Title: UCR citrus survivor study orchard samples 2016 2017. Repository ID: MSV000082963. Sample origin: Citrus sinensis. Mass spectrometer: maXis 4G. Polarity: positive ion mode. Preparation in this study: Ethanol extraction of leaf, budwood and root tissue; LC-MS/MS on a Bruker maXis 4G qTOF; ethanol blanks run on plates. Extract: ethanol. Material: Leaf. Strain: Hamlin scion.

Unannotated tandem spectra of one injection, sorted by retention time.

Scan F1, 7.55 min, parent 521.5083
184.075/100
507.501/53
104.102/27
428.985/18
519.249/16
257.080/15
127.025/15
289.038/15
485.933/13
133.106/12
324.126/12
467.328/12
493.458/12
185.073/12
221.098/11
494.109/11
431.336/11
484.805/11
325.085/11
397.358/10
447.811/10
469.705/10
460.106/10
476.743/10
267.080/10
499.938/10
504.335/10
223.130/9

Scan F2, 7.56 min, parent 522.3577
522.356/100
184.075/64
104.109/46
507.494/43
125.002/24
498.493/20
154.936/17
143.013/15
478.791/14
359.360/13
453.835/13
504.347/13
419.469/13
281.010/12
432.949/12
353.416/11
229.077/11
338.809/11
480.811/11
484.948/11
247.084/10
400.839/10
163.001/10
260.129/10
367.174/10
339.912/9
445.281/9
123.118/9

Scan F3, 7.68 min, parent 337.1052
337.105/100
312.930/12
315.166/8
188.043/6
308.910/6
307.690/6
330.921/5
325.973/5
305.242/5
277.033/5
315.695/5
335.143/4
268.169/4
270.971/4
224.909/4
252.912/4
213.221/3
317.892/3
327.183/3
298.306/3
330.952/3
263.194/3
287.053/2
329.368/2
310.910/2
175.036/2

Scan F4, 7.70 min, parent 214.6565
193.124/100
140.097/50
179.115/46
165.092/35
200.142/32
154.116/29
199.878/24
202.956/23
165.074/22
170.036/22
193.059/20
213.110/20
134.088/19
149.940/19
201.069/19
149.073/19
161.039/17
196.123/16
186.925/14
201.953/13
163.013/12
190.065/12

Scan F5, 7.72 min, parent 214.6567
193.129/100
140.094/55
211.960/37
125.985/36
191.151/34
165.211/29
162.018/27
159.003/24
187.123/22
210.948/20
161.175/19
174.956/19
204.106/18
170.040/17
124.035/17
193.931/17
184.056/15
213.101/15
84.957/14
141.101/14
174.980/13
159.932/12
195.846/11
153.077/10
131.922/10
161.032/9
185.775/8

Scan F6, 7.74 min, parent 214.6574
193.129/100
140.097/60
179.114/57
211.942/16
202.079/15
162.006/12
201.144/12
209.950/12
135.076/10
163.794/10
149.118/9
173.051/9
134.944/9
176.065/9
184.041/9
134.082/8
195.089/8
173.104/7

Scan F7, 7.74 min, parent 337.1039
337.102/100
255.033/15
279.145/15
193.049/14
294.921/14
335.122/11
300.895/11
288.901/9
308.088/9
149.060/9
308.906/9
324.193/9
231.893/9
264.141/9
330.069/9
125.020/8
309.892/8
121.018/7
237.102/7
298.345/7
301.073/7
330.867/7
98.023/7
266.951/6
334.371/6
294.882/6
307.238/6
276.910/5

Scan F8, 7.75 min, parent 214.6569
193.128/100
213.109/36
140.096/34
209.950/33
171.104/32
173.930/30
143.996/29
194.096/29
193.947/27
200.139/27
192.967/26
95.047/25
154.115/25
174.963/25
148.975/24
81.070/22
178.022/22
125.985/21
131.932/21
161.037/21
207.084/19
179.067/18

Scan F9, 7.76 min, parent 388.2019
345.215/100
379.197/84
346.220/45
120.965/44
299.119/38
379.707/32
281.112/29
233.090/27
363.230/22
364.920/15
143.002/14
91.041/13
346.177/12
350.388/12
346.015/12
166.009/11
240.936/11
349.716/11
379.675/11
283.088/11
381.193/11
232.217/11
221.067/10
381.037/10
183.064/9
243.093/9
290.842/9
117.067/9

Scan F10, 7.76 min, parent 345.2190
345.215/100
120.966/42
233.089/17
251.080/8
265.222/6
343.161/6
228.898/5
248.937/5
307.104/5
280.943/4
305.099/4
109.101/4
163.156/4
233.218/4
151.095/3
138.975/3
203.027/3
264.038/3
330.068/3
290.736/3
339.872/3
293.347/2

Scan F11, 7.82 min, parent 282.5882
271.080/100
280.084/35
262.080/21
263.072/16
97.101/9
193.944/9
281.075/9
241.107/8
264.077/8
260.908/8
96.061/7
238.155/7
179.049/7
251.071/7
243.289/7
275.935/7
167.075/6
243.062/6
273.078/6
195.034/6
240.265/6
258.053/6
181.065/6
211.959/6
270.917/6
163.160/6
228.035/6
268.928/6

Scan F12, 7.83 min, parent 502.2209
485.195/100
265.082/73
189.055/71
486.197/45
283.131/32
203.068/30
131.050/21
377.105/19
284.138/14
229.086/13
255.106/13
363.084/12
204.071/12
201.051/11
309.144/9
256.940/9
329.882/8
485.111/6
446.384/6
269.122/6
452.153/6
90.065/6
175.042/6
187.044/6
148.954/5
290.817/5
364.687/5
204.025/5

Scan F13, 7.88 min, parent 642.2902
642.287/100
528.217/18
542.239/14
529.223/10
530.227/6
464.184/6
541.226/4
561.397/2
451.206/2
113.130/2
569.246/2
584.245/2
232.124/2
298.714/2
493.202/2
351.178/2
124.944/1
257.869/1
437.184/1
467.854/1
573.947/1
450.186/1
521.236/1
602.444/1
542.166/1
451.750/1
544.204/1
637.013/1

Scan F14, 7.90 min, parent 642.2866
642.286/100
529.225/13
528.222/11
542.237/6
530.234/4
464.185/3
541.225/3
543.231/2
452.187/2
465.201/1
451.180/1
569.274/1
437.190/1
555.211/1
540.213/1
580.801/1
561.395/1
640.409/1
319.129/1
466.318/1
468.793/1
540.473/1
393.864/1
451.488/1
297.110/1
411.915/1
431.814/1
495.176/1

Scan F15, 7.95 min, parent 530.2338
530.236/100
453.200/4
124.003/3
510.262/3
408.173/3
386.897/3
436.246/3
467.832/3
480.732/3
526.788/3
410.805/3
481.515/3
229.085/3
349.257/3
350.317/3
451.219/3
512.000/3
176.910/2
432.020/2
452.176/2
455.811/2
477.818/2
85.096/2
189.057/2
254.154/2
288.855/2
151.140/2
294.854/2

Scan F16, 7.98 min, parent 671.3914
349.141/100
345.241/26
350.145/12
346.243/7
243.171/7
125.058/3
485.184/3

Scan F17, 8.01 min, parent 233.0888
219.081/100
231.085/64
182.046/46
221.061/39
210.067/34
104.057/26
191.045/26
220.063/25
181.039/22
219.048/21
154.024/20
230.784/20
157.063/19
213.025/18
198.000/16
200.042/16
221.195/16
159.087/16
149.014/15
142.073/14
141.985/14
194.041/14
200.071/14
201.053/14
138.169/13

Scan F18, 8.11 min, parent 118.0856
118.086/100
96.998/21
115.524/11
76.931/10

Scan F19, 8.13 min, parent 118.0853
118.087/100
94.941/11

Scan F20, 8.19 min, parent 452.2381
452.237/100
285.100/59
324.116/22
243.091/13
303.102/12
286.108/12
388.902/10
313.270/10
267.090/8
165.068/7
183.063/7
299.200/7
304.116/7
143.050/7
211.133/7
273.104/6
109.031/6
171.065/6
219.054/6
363.183/6
387.868/6
419.152/6
232.056/6
371.712/6
382.904/6
97.027/6
363.718/5
379.152/5

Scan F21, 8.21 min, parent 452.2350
452.234/100
285.101/88
324.115/38
249.076/15
267.084/12
97.030/11
371.715/10
382.710/10
239.240/9
286.105/9
250.084/9
303.115/8
311.258/8
421.260/8
370.896/7
173.960/7
347.867/7
339.050/7
416.825/7
252.094/7
324.025/7
390.388/7
213.040/6
393.761/6
411.015/6
425.024/6
85.089/6
185.057/6

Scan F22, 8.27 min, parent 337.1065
337.103/100
291.197/57
151.094/44
299.916/15
217.146/13
330.916/12
281.928/11
149.131/10
291.029/10
329.900/10
79.052/10
109.100/10
300.089/10
306.953/10
223.926/9
285.248/9
218.125/9
219.172/9
256.856/9
123.067/8
132.985/8
270.118/8
292.111/8
248.898/8
324.060/8
148.076/7
217.194/7
260.104/7

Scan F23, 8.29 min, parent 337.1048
337.105/100
291.202/30
133.070/18
308.898/16
335.228/13
282.085/11
290.890/11
292.782/10
308.100/10
191.094/10
271.129/9
83.087/9
149.134/9
151.113/8
151.097/8
328.894/8
292.849/8
295.209/8
319.218/8
282.017/7
186.990/7
242.919/7
267.212/7
125.097/7
256.906/7
312.943/7
143.102/6
304.928/6

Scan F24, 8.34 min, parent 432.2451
432.246/100
385.195/39
430.242/33
247.084/24
367.187/22
349.166/19
368.162/19
381.164/19
293.139/18
217.072/16
93.065/16
335.185/15
386.880/15
381.716/14
389.341/13
177.007/13
229.077/13
342.832/13
270.034/12
156.975/12
193.097/11
269.102/11
299.062/11
364.248/10
429.320/10
279.139/10
429.008/10
207.051/10

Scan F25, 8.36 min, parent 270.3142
270.316/100
214.130/12
254.939/12
251.899/11
238.914/10
259.904/10
176.046/9
183.041/8
177.063/8
102.971/7
226.112/6
139.149/5

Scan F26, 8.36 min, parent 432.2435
432.245/100
385.194/25
293.134/16
367.170/15
81.071/12
381.195/10
295.071/9
335.188/8
213.086/8
386.900/8
91.039/7
349.175/7
101.003/7
376.848/7
384.655/7
267.101/7
368.185/7
386.188/7
416.922/7
217.062/6
277.046/6
352.241/6
423.744/6
116.975/6
154.983/6
212.921/6
284.124/6
400.045/6

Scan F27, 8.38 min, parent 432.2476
432.243/100
385.198/26
269.105/20
293.129/16
317.179/15
368.177/12
367.181/12
388.875/11
335.194/10
389.689/9
269.070/8
374.190/8
382.214/8
398.272/8
331.142/8
329.360/7
297.342/7
298.107/7
349.134/7
171.106/7
225.077/7
244.104/7
386.179/7
113.096/6
230.076/6
293.090/6
324.368/6
229.078/6

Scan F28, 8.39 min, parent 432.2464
432.245/100
367.178/16
293.142/14
385.184/14
149.132/12
229.088/9
335.259/8
317.170/8
407.062/8
117.065/8
109.102/5
318.177/5
368.178/5
423.225/5
374.975/5
382.860/5
90.980/5
287.117/5
382.181/5
385.261/5
246.111/5
383.858/5
370.849/5
393.356/5
421.204/5
95.083/4
229.113/4
307.291/4

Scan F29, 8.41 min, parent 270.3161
270.312/100
248.999/12
251.177/10
85.100/10
215.885/9
80.946/8
136.929/7
251.148/6
136.120/6
251.209/6
247.973/6
201.014/5
238.120/5
261.134/5
225.956/5
176.945/5
203.179/5
245.886/5

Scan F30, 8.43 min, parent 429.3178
429.318/100
367.182/13
318.881/8
409.301/7
287.119/6
322.835/6
335.199/6
406.880/5
416.231/5
403.190/5
215.943/5
196.056/5
322.378/5
313.849/5
363.839/5
394.136/5
269.106/4
421.724/4
127.039/4
145.028/4
301.112/4
365.959/4
200.101/4
398.853/4
424.871/4
193.121/4
255.088/4
385.211/4

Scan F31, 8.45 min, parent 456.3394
456.339/100
412.277/27
413.280/9
368.214/4
369.218/3
426.294/2
299.119/2
326.870/2
414.279/2
362.354/2
233.087/2
268.119/1
427.291/1
448.392/1
215.175/1
361.864/1
398.237/1
358.405/1
368.122/1
383.194/1
431.811/1
214.915/1
329.055/1
346.407/1
451.227/1
426.080/1
148.059/1
365.868/1

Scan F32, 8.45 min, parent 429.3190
429.318/100
426.824/6
405.680/6
313.888/5
287.116/5
367.169/5
168.049/5
367.345/5
290.836/5
316.888/4
297.146/4
338.077/4
400.023/4
302.844/4
409.027/4
224.105/4
234.102/4
280.089/4
349.854/4
271.177/4
292.899/4
329.879/4
200.033/4
219.029/4
317.182/4
87.043/3
117.068/3
135.115/3

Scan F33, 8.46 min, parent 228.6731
207.143/100
214.148/28
154.110/28
140.101/27
185.114/20
193.126/17
201.094/17
118.050/16
204.968/13
179.112/11
175.036/10
187.040/10
214.062/9
128.063/8
159.044/8
186.117/7
187.071/7
112.029/7
201.968/7
211.976/6
113.858/6

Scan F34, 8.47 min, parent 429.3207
429.319/100
335.191/18
382.966/13
401.050/12
385.194/11
351.998/10
172.036/9
398.853/9
376.826/9
308.336/9
398.821/9
91.052/8
296.890/8
161.063/7
173.092/7
290.904/7
335.250/7
349.907/7
212.960/7
241.112/7
384.829/7
409.961/7
223.097/7
250.929/7
342.880/7
370.872/7
266.919/6
362.370/6

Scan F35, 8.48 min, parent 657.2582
657.256/100
597.232/76
598.243/60
655.193/36
595.176/29
599.244/26
495.152/25
481.152/24
467.173/20
569.237/18
598.171/15
596.177/14
442.200/14
493.109/13
499.159/13
441.185/12
510.118/12
600.210/12
496.172/11
597.029/11
468.175/11
469.188/11
597.187/11
497.163/10
541.200/10
496.202/9
484.369/9
503.796/9

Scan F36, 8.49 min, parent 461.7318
459.352/100
461.734/60
322.120/50
281.107/36
299.115/32
415.278/30
317.184/24
300.122/22
268.701/19
149.131/18
421.340/18
181.055/18
284.162/17
399.942/16
290.073/16
418.826/15
211.080/15
370.222/14
415.133/14
339.062/13
374.202/13
81.033/13
201.052/13
264.103/13
93.071/12
241.089/12
308.893/12
422.189/12

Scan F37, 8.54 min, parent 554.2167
554.217/100
338.102/28
310.105/21
311.112/8
339.106/7
280.057/6
536.207/4
308.062/3
324.081/3
242.044/3
203.060/2
278.080/2
507.272/2
361.984/2
305.872/2
319.213/2
259.195/2
308.237/2
323.085/2
408.166/2
551.340/2
272.058/2
509.994/2
473.157/2
246.868/2
519.466/2
406.186/2
481.999/2

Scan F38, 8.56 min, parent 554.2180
554.219/100
338.102/50
310.106/43
339.102/9
229.085/5
286.070/4
308.046/4
311.110/4
173.057/4
296.046/3
519.001/3
173.099/3
359.829/3
512.187/3
430.737/3
310.067/3
444.992/3
470.256/3
528.018/3
268.179/3
435.844/3
291.226/3
293.098/3
519.499/3
252.074/3
466.817/3
534.422/3
277.159/3

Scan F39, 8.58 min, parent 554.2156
554.218/100
338.102/46
310.112/30
286.068/11
355.844/10
339.109/9
391.323/9
258.077/8
311.111/8
415.777/8
540.212/8
337.268/8
448.323/7
486.872/7
535.214/7
538.242/7
323.074/7
361.250/7
297.112/6
367.869/6
429.435/6
464.783/6
465.827/6
139.073/6
456.809/6
344.144/6
504.815/6
507.154/6

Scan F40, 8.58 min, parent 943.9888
943.988/100
419.045/19
509.338/18
622.187/17
133.139/16
868.601/15
572.714/14
323.914/13
697.218/13
755.182/13
909.707/13
737.182/12
743.164/12
876.092/12
463.228/11
853.485/11
861.091/11
473.662/11
497.266/11
541.042/11
833.629/11
596.290/10
694.977/10
720.806/10
856.172/10
898.968/10
762.673/10
930.083/10

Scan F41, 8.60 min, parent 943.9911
943.984/100
699.103/15
632.704/15
644.807/15
275.208/14
229.016/13
940.472/13
788.697/12
859.462/12
921.992/12
503.229/12
749.186/12
256.909/11
294.070/11
313.286/11
495.190/11
823.099/11
82.948/11
403.023/11
504.379/11
619.750/11
901.432/11
98.028/10
587.672/10
775.638/10
791.878/10
912.211/10
335.256/9

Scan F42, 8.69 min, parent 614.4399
614.440/100
209.135/7
435.323/7
173.142/7
211.145/7
129.073/6
295.244/6
428.801/6
407.349/6
552.790/6
338.104/6
433.241/6
169.094/6
612.248/6
83.049/6
259.087/6
337.111/6
160.126/6
213.128/5
189.158/5
333.261/5
191.107/5
492.868/5
605.213/5
199.114/5
226.172/5
296.249/5
383.652/5

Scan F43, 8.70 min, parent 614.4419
614.443/100
199.147/11
141.090/9
185.132/8
335.120/6
548.802/5
128.073/5
260.152/5
399.352/5
506.833/5
571.753/5
479.788/5
553.721/5
326.998/5
496.793/5
604.789/5
145.106/4
383.942/4
422.317/4
239.142/4
543.647/4
157.104/4
435.331/4
498.862/4
89.063/4
163.108/4
527.837/4
177.168/4

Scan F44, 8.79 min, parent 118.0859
118.084/100
76.934/16
101.946/7

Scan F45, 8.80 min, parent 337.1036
337.107/100
307.913/17
309.880/14
323.897/14
185.134/13
317.223/13
307.355/12
324.104/12
328.189/12
278.113/12
159.035/11
295.263/11
304.673/10
158.929/9
165.077/9
316.941/9
315.106/9
189.159/9
202.165/9
251.897/9
305.895/9
233.067/8
270.733/8
183.081/7
290.111/7
319.300/7
197.045/7
260.062/7

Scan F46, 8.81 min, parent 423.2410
405.233/100
405.730/62
414.227/32
333.176/25
315.165/18
121.099/17
311.062/13
191.018/11
276.142/9
183.051/9
195.015/8
346.203/8
357.120/8
382.771/8
334.181/7
390.178/7
406.732/7
236.058/7
241.205/7
405.302/7
287.150/7
366.352/7
370.157/7
161.137/7
263.096/7
378.091/7
171.002/7
359.883/7

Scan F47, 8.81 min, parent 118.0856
118.087/100
95.947/9

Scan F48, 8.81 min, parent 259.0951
259.095/100
227.069/26
229.053/23
252.952/14
244.071/13
217.050/11
215.041/11
143.086/9
201.873/9
189.022/9
230.047/8
184.085/8
251.907/7
249.932/7
130.080/7
211.922/7
231.098/6
202.032/6
217.087/6
246.887/6
226.067/6
248.942/6
246.995/5
147.011/5
191.968/5
203.081/5
253.949/5
218.929/5

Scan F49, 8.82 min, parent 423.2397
405.232/100
405.737/72
381.212/41
414.238/35
333.170/34
351.177/30
276.128/29
414.733/19
372.200/16
315.174/13
276.018/13
293.056/12
355.987/12
209.085/11
320.121/11
416.172/11
93.067/10
316.150/10
179.018/10
243.098/10
326.204/10
133.073/9
260.989/9
291.156/9
314.200/9
372.168/9
388.314/9
421.278/9

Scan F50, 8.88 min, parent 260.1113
230.064/100
201.051/98
229.049/98
216.079/90
219.089/90
217.047/86
182.073/81
206.126/81
213.088/81
95.083/79
220.910/76
221.946/76
244.078/71
149.061/67
227.071/64
119.047/62
161.999/62
200.050/62
161.053/60
226.056/60
248.924/60
253.126/60
217.127/57
241.095/57
84.961/55
153.070/55
180.063/55
248.722/55

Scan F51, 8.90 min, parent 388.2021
241.215/100
388.200/44
297.101/24
269.084/15
336.206/15
231.127/13
267.108/13
282.105/13
224.081/12
98.976/11
261.082/11
113.048/10
269.921/10
366.869/10
247.069/10
310.920/10
279.096/9
285.096/9
315.021/9
244.107/9
121.106/8
336.090/8
233.936/7
290.929/7
292.908/7
315.167/7
200.030/7
315.103/7
